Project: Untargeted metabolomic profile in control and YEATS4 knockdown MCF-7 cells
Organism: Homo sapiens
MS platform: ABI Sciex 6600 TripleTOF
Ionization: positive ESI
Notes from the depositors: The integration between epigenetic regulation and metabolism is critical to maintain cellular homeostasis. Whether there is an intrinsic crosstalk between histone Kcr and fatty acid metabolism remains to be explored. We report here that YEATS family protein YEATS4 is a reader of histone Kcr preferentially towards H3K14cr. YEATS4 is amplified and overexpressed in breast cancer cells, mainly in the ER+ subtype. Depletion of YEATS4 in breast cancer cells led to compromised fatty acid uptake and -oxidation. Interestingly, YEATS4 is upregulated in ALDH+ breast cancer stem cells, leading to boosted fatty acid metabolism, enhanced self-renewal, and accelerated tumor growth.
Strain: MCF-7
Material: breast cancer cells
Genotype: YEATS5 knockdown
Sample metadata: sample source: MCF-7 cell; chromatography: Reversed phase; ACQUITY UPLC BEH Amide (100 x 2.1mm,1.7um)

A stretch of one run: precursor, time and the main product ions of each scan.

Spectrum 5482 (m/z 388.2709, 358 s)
S (33-100%)	84.0830 / 129.0598 / 134.0338
M (8-33%)	71.0868 / 111.0484 / 136.0688 / 242.1919 / 88.0238 / 101.0634 / 155.0891 / 382.1634 / 385.2383 / 55.0510 / 57.0681 / 70.0702 / 77.9044 / 86.1028 / 130.0419 / 137.0640 / 147.0677 / 159.1140 / 172.1430 / 179.8934 / 183.0721 / 185.0933 / 190.8407 / 197.1651 / 207.1129

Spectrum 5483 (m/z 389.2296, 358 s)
S (33-100%)	389.2318 / 175.1245
M (8-33%)	158.0963 / 259.1467 / 70.0667 / 74.0618 / 116.0742 / 115.0906 / 129.0630 / 44.0505 / 84.0817 / 111.0470 / 112.0905 / 113.0747 / 144.0784 / 197.0961 / 203.1577 / 215.1295 / 216.1386 / 229.1427 / 236.0030 / 241.1301 / 286.2472 / 292.1335 / 347.2166 / 353.1971 / 354.1830 / 371.2231

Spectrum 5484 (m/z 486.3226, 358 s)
S (33-100%)	486.3235 / 191.0446 / 340.1068 / 373.2431
M (8-33%)	129.1109 / 381.0872 / 389.2401 / 468.3041 / 469.2809 / 65.0372 / 70.0632 / 81.9816 / 96.0412 / 101.0605 / 114.8691 / 130.0595 / 169.1250 / 175.1207 / 218.2595 / 236.0138 / 240.1752 / 244.1313 / 254.1642 / 258.8820 / 259.1489 / 284.7749 / 304.0344 / 310.3152

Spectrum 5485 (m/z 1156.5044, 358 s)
S (33-100%)	1156.5090
W (0-8%)	76.0059 / 82.0592 / 137.0081 / 191.0213 / 192.7754 / 208.8701 / 233.0588 / 245.1095 / 271.8526 / 315.8331 / 323.2818 / 359.0903 / 373.2431 / 385.4259 / 402.4935 / 416.3531 / 425.2438 / 445.4104 / 460.3729 / 469.3113 / 486.3359 / 516.8794 / 537.6738 / 600.7833 / 637.2380 / 687.1324 / 724.6396

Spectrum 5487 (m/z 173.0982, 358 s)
S (33-100%)	70.0690 / 82.0643 / 84.0457 / 116.0742
M (8-33%)	41.0118 / 56.0492 / 59.0545 / 69.0785 / 81.9498 / 86.1028 / 95.0699 / 100.0754 / 101.0591 / 109.0787 / 114.0602 / 127.0037 / 128.0734 / 41.9295 / 44.0514 / 114.8570 / 116.9981 / 119.0670 / 123.9919 / 125.8280 / 126.0978 / 127.9048 / 129.1109 / 129.9121

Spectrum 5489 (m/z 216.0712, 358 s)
S (33-100%)	44.0505
M (8-33%)	98.9860 / 84.0805
W (0-8%)	42.0351 / 62.0629

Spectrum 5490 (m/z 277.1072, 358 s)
S (33-100%)	99.0559
M (8-33%)	157.0502 / 110.0731 / 58.9973 / 98.0625
W (0-8%)	70.0679 / 71.0643 / 76.0242 / 78.9836 / 96.0453 / 102.0562 / 116.0212 / 132.0142 / 136.0442 / 142.0562 / 146.0809 / 174.0474 / 185.0455 / 196.0301 / 197.0546 / 271.7993 / 171.0715 / 172.0784 / 173.0403 / 175.9437 / 176.1003 / 177.0378 / 179.1571

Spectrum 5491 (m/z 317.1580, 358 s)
S (33-100%)	70.0655 / 147.0882
M (8-33%)	99.0587 / 127.0955 / 155.0891 / 171.0458 / 185.0245
W (0-8%)	50.0423 / 76.9732 / 84.0792 / 110.0628 / 124.0107 / 124.9813 / 128.0718 / 141.0329 / 145.0652 / 151.0553 / 163.0900 / 167.0206 / 170.0877 / 182.0335 / 195.0318 / 202.0794 / 212.1387 / 220.0216 / 245.0303 / 300.0727 / 303.2238

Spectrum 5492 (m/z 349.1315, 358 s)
S (33-100%)	171.0844 / 142.0344 / 130.0531
M (8-33%)	84.0482 / 170.0309 / 245.0677 / 76.0218 / 199.0581 / 252.1049 / 291.0775 / 125.0803 / 127.0939 / 147.0882 / 153.0620 / 162.0364 / 179.0574 / 191.0466 / 276.0139 / 289.0096
W (0-8%)	102.8485 / 111.0603 / 116.0197 / 117.0681 / 126.0567 / 130.9763 / 136.0638 / 140.0533 / 144.0177

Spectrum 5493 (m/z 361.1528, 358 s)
S (33-100%)	315.1466 / 193.0584 / 298.1210 / 86.1002 / 130.0531 / 156.0830 / 170.0363 / 191.0524 / 235.0820 / 252.1138 / 361.1518
M (8-33%)	84.0495 / 85.0640 / 120.0505 / 139.9302 / 142.0378 / 147.0780 / 171.0862 / 177.0284 / 199.0641 / 201.1077 / 206.0504 / 209.1099 / 214.0363 / 237.0903 / 239.1700 / 242.0913 / 244.1138

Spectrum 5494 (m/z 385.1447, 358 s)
S (33-100%)	136.0655 / 134.0322
M (8-33%)	88.0225
W (0-8%)	97.0298

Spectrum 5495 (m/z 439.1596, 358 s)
S (33-100%)	439.1535
M (8-33%)	134.0289 / 136.0655
W (0-8%)	88.0265 / 334.0434 / 73.9953 / 120.0766 / 147.0780 / 150.0155 / 184.2129 / 191.0466 / 263.9902 / 314.0075 / 316.0279 / 335.0871 / 385.2190 / 395.1571 / 400.4886 / 405.1822 / 407.8599 / 278.9307 / 279.2899 / 281.0613 / 282.0352 / 283.9076 / 300.9790 / 301.1326 / 302.9889

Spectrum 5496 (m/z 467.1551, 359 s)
S (33-100%)	467.1583
W (0-8%)	287.0824 / 439.1800 / 40.9084 / 74.0726 / 131.0487 / 147.0814 / 169.0482 / 174.1253 / 175.9903 / 203.0656 / 219.9633 / 248.1109 / 252.9200 / 261.1096 / 286.1616 / 291.1111 / 317.1081 / 321.0570 / 335.1205 / 357.1568 / 364.4175 / 390.7610 / 418.9408 / 423.0874 / 431.6552 / 435.1104 / 437.7674

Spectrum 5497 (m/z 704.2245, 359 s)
S (33-100%)	536.1693
M (8-33%)	467.1643 / 704.2166 / 527.1672 / 549.1399 / 558.1508 / 117.1213 / 191.0485 / 359.1009 / 368.1238 / 688.0722
W (0-8%)	130.0099 / 159.8861 / 174.1309 / 175.0742 / 181.8894 / 182.2004 / 200.0547 / 207.0199 / 244.8389 / 251.7681 / 280.9058 / 287.0824 / 292.7055 / 325.2330 / 343.9561 / 350.1453 / 360.1083

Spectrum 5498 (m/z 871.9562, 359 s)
S (33-100%)	871.9607 / 536.1693
M (8-33%)	704.2241 / 726.2104 / 293.3189 / 527.1833 / 704.3546 / 717.1985 / 726.0552 / 776.9214 / 59.0761 / 137.8929 / 167.8189 / 169.1469 / 200.0547 / 228.1354 / 233.7910 / 244.0413 / 254.0298 / 262.0893 / 338.0728 / 340.8381 / 359.1036 / 360.0283 / 368.0915 / 451.8908 / 471.4449 / 495.7970

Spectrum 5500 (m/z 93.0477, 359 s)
S (33-100%)	93.0458 / 66.0349
M (8-33%)	49.0618 / 75.0458 / 40.0526 / 45.0315 / 47.9276 / 48.9182 / 54.9446 / 60.9485 / 64.9464 / 68.0265 / 69.8879 / 69.9972 / 72.8871 / 73.0600 / 89.8727

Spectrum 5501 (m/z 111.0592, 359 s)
S (33-100%)	82.0553 / 81.0463
M (8-33%)	83.0615 / 54.0348 / 56.0513 / 55.0436 / 57.0553 / 111.0601
W (0-8%)	94.0516 / 67.0402 / 84.0636

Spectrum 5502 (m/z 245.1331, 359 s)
S (33-100%)	124.0074 / 142.0358 / 84.0468 / 86.0609
M (8-33%)	116.0725 / 70.0654 / 81.0463 / 98.9788 / 102.9724 / 114.0405 / 141.0393 / 55.0186 / 56.0491 / 56.9693 / 58.9281 / 72.0437 / 73.0047 / 80.0549 / 82.0324 / 83.0628 / 88.9703 / 100.0415 / 101.0307 / 102.0021 / 111.0586 / 112.0427 / 126.0833 / 130.0497

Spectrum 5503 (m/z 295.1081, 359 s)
S (33-100%)	88.0276 / 134.0385 / 56.0502 / 84.0468 / 194.0318 / 80.0801 / 98.0665 / 99.0530 / 123.0390 / 124.0402 / 128.0175 / 130.0593 / 136.0652 / 160.0369 / 165.0158 / 211.0671 / 223.0837 / 295.1046
M (8-33%)	175.1241 / 176.1541 / 177.9399 / 180.0005 / 181.0882 / 182.1830 / 186.8754 / 193.1362 / 194.8764 / 196.0042

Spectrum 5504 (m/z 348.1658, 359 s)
S (33-100%)	136.0652 / 184.0791 / 117.0679 / 127.0557 / 145.0633
M (8-33%)	98.9900 / 101.0759 / 129.0675 / 147.0845 / 171.0822 / 180.0797 / 216.0969 / 227.1215 / 60.0456 / 110.0671 / 111.0527 / 158.9737 / 169.0826 / 173.1269 / 175.1167 / 191.0462 / 202.0971 / 221.9098 / 245.1311 / 306.9422 / 330.0913 / 342.9736 / 223.0837

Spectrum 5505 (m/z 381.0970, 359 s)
S (33-100%)	196.0101 / 154.9803 / 168.0135 / 169.0004 / 182.0313 / 198.9983 / 210.0352 / 264.0880 / 291.1035 / 335.0839
M (8-33%)	158.0855 / 171.0142 / 180.0194 / 181.0050 / 191.0501 / 212.0114 / 213.0296 / 224.0104 / 226.1145 / 234.0936 / 235.0860 / 241.8679 / 254.7332 / 261.1455 / 276.0788 / 283.1215 / 308.0783 / 363.0473

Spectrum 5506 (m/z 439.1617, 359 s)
S (33-100%)	439.1557
W (0-8%)	179.0421 / 181.9877 / 241.8438 / 277.0557 / 283.1215 / 299.2645 / 304.0363 / 436.0277 / 276.0881 / 276.1909 / 276.8242 / 279.9287 / 284.1629 / 286.0209 / 287.0033 / 292.7026 / 293.1259 / 293.2390 / 295.8729 / 296.0324 / 302.6827 / 306.9422 / 311.1892 / 313.6758 / 316.1898 / 316.8949 / 318.1771

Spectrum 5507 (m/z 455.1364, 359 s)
S (33-100%)	191.0462 / 439.1704 / 70.0677 / 116.0786 / 128.1495 / 209.1014 / 223.1614 / 269.1340 / 313.8127 / 317.7135 / 342.1699 / 357.1376 / 368.7247 / 389.0564 / 430.5281 / 437.2170 / 300.9443 / 303.3652 / 305.0050 / 305.2063 / 305.7197 / 309.0287 / 311.0356 / 314.3632 / 317.1401 / 317.9916 / 318.3225 / 320.2008

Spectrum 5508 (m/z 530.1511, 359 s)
S (33-100%)	362.0893 / 530.1520 / 360.1050 / 384.0800
M (8-33%)	375.0693 / 41.0144 / 97.0172 / 125.8515 / 142.0894 / 147.0862 / 155.1501 / 180.1552 / 191.0501 / 200.0504 / 207.0215 / 213.1199 / 223.0060 / 238.0299 / 245.1509 / 250.0979 / 353.0830 / 357.0579 / 361.0551 / 373.9488 / 385.0198 / 392.8801 / 400.1027 / 486.1894

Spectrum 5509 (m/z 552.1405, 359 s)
S (33-100%)	384.0883 / 216.0226 / 207.0236 / 552.1367 / 147.0828 / 156.0810 / 200.0484 / 368.1232 / 370.8625 / 406.0731
M (8-33%)	191.0501 / 204.0959 / 213.1302 / 217.8503 / 221.0920 / 238.9719 / 335.2332 / 353.0751 / 355.0796 / 359.1083 / 361.0684 / 362.0759 / 365.0960 / 375.0802 / 530.1650 / 534.2631 / 55.0530 / 396.8960

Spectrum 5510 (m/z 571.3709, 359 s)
S (33-100%)	244.1749 / 207.0195 / 191.0521 / 368.1016 / 403.0767 / 456.3403
M (8-33%)	79.0459 / 84.0829 / 92.0372 / 144.0866 / 151.9996 / 176.9571 / 215.1229 / 216.0205 / 226.1631 / 256.8235 / 284.1795 / 315.1261 / 330.1960 / 338.9798 / 348.0309 / 359.1110 / 384.0773 / 415.1460 / 428.2362 / 450.7316 / 451.7108 / 520.4985

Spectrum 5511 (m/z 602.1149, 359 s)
S (33-100%)	428.0501 / 524.0829
M (8-33%)	136.0652 / 571.3619 / 116.0740 / 281.1716 / 407.2322 / 408.2595 / 528.2123 / 585.3234
W (0-8%)	173.1028 / 191.0443 / 226.1715 / 232.0961 / 244.1573 / 247.0844 / 259.0851 / 275.2481 / 310.1860 / 366.2085 / 409.1942 / 424.0354 / 434.2511 / 444.1085 / 476.1367 / 482.2650 / 483.0924 / 504.1108

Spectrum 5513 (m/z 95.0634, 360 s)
S (33-100%)	68.0508 / 95.0615 / 54.0338 / 41.0396 / 55.0426 / 69.0714 / 91.8688
M (8-33%)	43.0295 / 45.9481 / 46.9991 / 51.0272 / 51.9743 / 52.9003 / 53.0425 / 59.0522 / 60.0837 / 63.9132 / 64.0402 / 66.8827 / 67.0448 / 73.0107 / 77.0976 / 82.1011 / 92.0736

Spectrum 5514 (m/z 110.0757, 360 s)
S (33-100%)	56.0513 / 83.0641 / 93.0485 / 82.0540
M (8-33%)	66.0371 / 81.0476 / 110.0774
W (0-8%)	49.0599 / 42.0359 / 54.0359 / 69.0469

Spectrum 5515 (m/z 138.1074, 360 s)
S (33-100%)	95.0602 / 83.0615 / 93.0471 / 56.0481 / 82.0553
M (8-33%)	45.0617 / 66.0371 / 68.0520 / 81.0451 / 85.9436 / 100.0668 / 107.0725 / 109.0653 / 110.0759 / 111.0557 / 126.0486 / 41.0405 / 42.9300 / 49.0618 / 51.0262 / 58.9961 / 60.0162 / 63.0666 / 63.8851 / 67.0529 / 69.0445 / 69.9020 / 74.0556

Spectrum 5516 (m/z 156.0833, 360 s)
S (33-100%)	110.0759 / 83.0628 / 93.0485
M (8-33%)	82.0553 / 56.0513 / 81.0463 / 95.0629
W (0-8%)	68.0508

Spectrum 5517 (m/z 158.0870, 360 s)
S (33-100%)	110.0744 / 83.0628
M (8-33%)	93.0471 / 82.0553
W (0-8%)	56.0502 / 81.0476 / 95.0615 / 112.0754

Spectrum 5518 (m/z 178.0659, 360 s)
S (33-100%)	114.0615 / 61.0111 / 68.0508 / 74.0628 / 78.0346 / 89.0087 / 133.0462 / 148.0713 / 178.0693 / 56.0544 / 72.0437 / 76.0241 / 83.0577 / 86.0622 / 88.0211 / 97.0352 / 105.0477 / 110.0759 / 132.0753 / 135.0671 / 163.0844
M (8-33%)	42.0669 / 44.0504 / 48.0746 / 52.9862 / 55.0155 / 134.0254 / 134.8190

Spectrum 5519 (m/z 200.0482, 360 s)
S (33-100%)	98.9774
W (0-8%)	70.0642 / 54.9863 / 71.9531 / 119.0714

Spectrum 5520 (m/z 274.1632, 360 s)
S (33-100%)	70.0666 / 112.0903 / 98.9774
M (8-33%)	116.0786 / 158.1014 / 175.1223 / 183.9857 / 60.0587 / 100.0401 / 167.9898 / 168.9803 / 170.0104 / 170.9885 / 114.0990 / 115.0934 / 120.0872 / 124.0121 / 125.0628 / 126.0597 / 127.0969 / 130.0994 / 132.0866 / 139.0353 / 140.0796 / 141.0727 / 145.0040 / 152.0169 / 154.0632

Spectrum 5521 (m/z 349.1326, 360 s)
S (33-100%)	171.0822 / 142.0375 / 130.0529 / 84.0468 / 170.0324
M (8-33%)	147.0880 / 162.0254 / 199.0618 / 245.0585 / 76.0253 / 126.0581 / 153.0740 / 154.0579 / 179.0515 / 227.0559 / 252.1089 / 58.9972 / 70.0666 / 116.0301 / 172.1206 / 191.0482 / 229.0742 / 246.1156
W (0-8%)	136.0669 / 143.0913 / 159.0145 / 175.9602 / 181.0636

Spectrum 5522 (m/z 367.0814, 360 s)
S (33-100%)	181.9933 / 168.0171 / 196.0199
M (8-33%)	154.9786 / 213.1322 / 250.0668 / 260.0497 / 262.0706 / 70.0642 / 155.0853 / 178.9894 / 182.9882 / 233.0455 / 84.0507 / 116.0710 / 142.0325 / 166.0011 / 170.0324 / 171.0841 / 176.1523 / 197.9846 / 209.9965 / 244.1683 / 265.9755 / 270.1517 / 277.0885 / 279.0876 / 294.0578

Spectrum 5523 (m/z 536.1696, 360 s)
S (33-100%)	368.1070 / 200.0465
M (8-33%)	191.0462 / 281.0608 / 359.1030 / 536.1683 / 390.0939 / 415.0601 / 147.0692 / 221.0961 / 341.0296 / 381.0975
W (0-8%)	326.9810 / 334.0685 / 503.1363 / 521.1496 / 527.1405

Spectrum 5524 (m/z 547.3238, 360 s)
S (33-100%)	547.3225
W (0-8%)	294.1687 / 400.2517 / 530.2944 / 311.2041 / 266.1703 / 70.0654 / 365.2034 / 368.1151 / 393.2284 / 529.2982 / 155.0853 / 191.0424 / 269.1663 / 512.2814 / 545.6404 / 112.0903 / 197.1056 / 211.1263 / 237.1440 / 277.1469 / 283.1995 / 329.2110 / 337.2071 / 347.1977 / 354.2353 / 379.0809 / 382.2451

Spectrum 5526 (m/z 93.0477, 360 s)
S (33-100%)	66.0360 / 53.9894 / 41.9367 / 43.0470 / 45.9738 / 49.9120 / 53.0016 / 56.9810 / 64.0210 / 64.8921 / 68.0682 / 70.8924 / 75.0128 / 77.9998 / 79.9619 / 87.1110

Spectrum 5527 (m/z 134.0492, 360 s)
S (33-100%)	64.9283 / 43.0304 / 44.0504 / 46.0338 / 58.0692 / 69.9701 / 74.0265 / 75.0226 / 82.0171 / 90.0259 / 92.0655 / 42.0314 / 44.9956 / 49.9746 / 51.9317 / 52.0665 / 54.9352 / 60.9803 / 61.9167 / 75.9297 / 76.9126 / 77.0359 / 88.1054 / 96.0410 / 98.0985 / 98.9830 / 99.1369 / 101.8857

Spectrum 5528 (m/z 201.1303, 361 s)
S (33-100%)	58.0650 / 98.9788
M (8-33%)	53.9780 / 63.0331 / 70.0677 / 71.0558 / 76.0523 / 83.0512 / 84.0829 / 99.9740 / 116.0755 / 128.0222 / 137.0851 / 173.9785 / 43.0571 / 51.9489 / 56.0512 / 56.9894 / 60.9057 / 63.9289 / 126.0060 / 127.0762 / 132.1544 / 138.0576 / 144.9617 / 145.0818 / 147.1117 / 149.0459

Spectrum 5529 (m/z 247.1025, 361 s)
S (33-100%)	86.0635 / 136.0636 / 44.0513 / 74.0229 / 72.0818 / 84.0455 / 134.0514
M (8-33%)	70.0677 / 102.0560 / 58.0532 / 71.0700 / 88.0434 / 100.0625 / 110.0685 / 116.0406 / 118.0613 / 122.0106 / 123.0576 / 130.0497 / 134.8319 / 185.8949 / 234.7455 / 163.7940 / 165.1818 / 165.8906 / 169.0826 / 169.7905 / 170.1515

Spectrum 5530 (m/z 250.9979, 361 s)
S (33-100%)	223.9850 / 196.9694
M (8-33%)	59.0511 / 144.0511 / 56.0481 / 75.0457 / 98.9858 / 121.0315 / 141.0526 / 190.8792 / 205.1693 / 216.1485 / 233.0626 / 250.9988
W (0-8%)	153.0913 / 154.0963 / 154.9575 / 156.0616 / 159.1190 / 160.8183 / 161.0572 / 162.8080 / 163.9865 / 164.9146 / 166.0174 / 168.0644 / 173.0196 / 175.1073

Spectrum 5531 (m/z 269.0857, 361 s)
S (33-100%)	110.0714 / 156.0792 / 50.0412 / 78.8972 / 82.0476 / 108.1031 / 111.0601 / 114.0629 / 122.0665 / 123.0748 / 137.0769 / 185.0738 / 196.1104 / 200.2154 / 223.9871 / 224.9810 / 161.0786 / 163.0986 / 164.1143 / 166.0318 / 167.1946 / 167.9241 / 168.0899 / 168.9693 / 169.0862 / 170.7937 / 171.9988 / 173.8710

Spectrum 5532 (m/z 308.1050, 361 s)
S (33-100%)	76.0241 / 162.0289 / 84.0481 / 116.0134 / 130.0497 / 144.0140
M (8-33%)	46.0663 / 58.9928 / 95.0752 / 114.0629 / 143.0543 / 171.0840 / 179.0533 / 187.0329 / 188.0279 / 211.1916 / 215.0218 / 216.0369 / 217.9789 / 225.0231 / 233.0626 / 245.0452 / 255.7592 / 290.1929 / 212.0195 / 212.2570 / 212.9967 / 214.8982

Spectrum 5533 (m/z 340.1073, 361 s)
S (33-100%)	185.0298 / 110.0759 / 194.0297 / 124.0104 / 130.0529 / 141.0376 / 143.0106 / 203.0411 / 227.1129 / 235.0945 / 241.0903 / 266.9894 / 269.0717 / 283.0244 / 295.1311 / 334.8086
M (8-33%)	211.8988 / 212.1198 / 213.0275 / 214.7973 / 215.0053 / 217.9290 / 219.0113 / 220.1525 / 223.7789 / 226.0299 / 230.2434 / 231.0630

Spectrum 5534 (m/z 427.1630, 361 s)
S (33-100%)	323.0916 / 367.0803 / 159.1385 / 170.1881 / 181.9971 / 191.0481 / 198.0557 / 234.0011 / 235.0320 / 294.2698 / 364.1458 / 408.1400 / 268.1641 / 270.0546 / 271.0926 / 272.9352 / 274.7329 / 284.9949 / 285.8164 / 286.9461 / 287.7918 / 288.0422 / 291.0458 / 298.9702 / 299.7532 / 300.9247 / 305.9850 / 307.2745

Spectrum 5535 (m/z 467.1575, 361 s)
S (33-100%)	467.1573
M (8-33%)	287.0794
W (0-8%)	335.1172 / 449.1396 / 155.0345 / 203.0671 / 340.0750

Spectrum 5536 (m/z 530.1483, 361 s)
S (33-100%)	467.1542
M (8-33%)	530.1519 / 362.0945 / 384.0799 / 147.0828 / 287.0913 / 353.0881 / 375.0664
W (0-8%)	75.0871 / 84.0442 / 104.1106 / 168.0735 / 191.0539 / 200.0364 / 203.0571 / 204.0958 / 207.0356 / 217.0275 / 222.7626 / 241.0969 / 243.8718 / 279.2048 / 286.1111 / 296.1291 / 299.8578 / 335.1095 / 339.6734 / 358.6795

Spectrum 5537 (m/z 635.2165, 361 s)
S (33-100%)	191.0481
M (8-33%)	635.2161 / 467.1603
W (0-8%)	444.9498 / 448.1542 / 75.9506 / 148.9619 / 192.7906 / 194.9745 / 200.0404 / 207.0235 / 208.8737 / 213.2450 / 223.9976 / 280.1167 / 304.6810 / 327.0444 / 334.9706 / 355.0106 / 362.0490 / 368.1096 / 381.0808 / 397.0023 / 399.0911 / 401.1686 / 409.1713 / 431.6571 / 448.3923
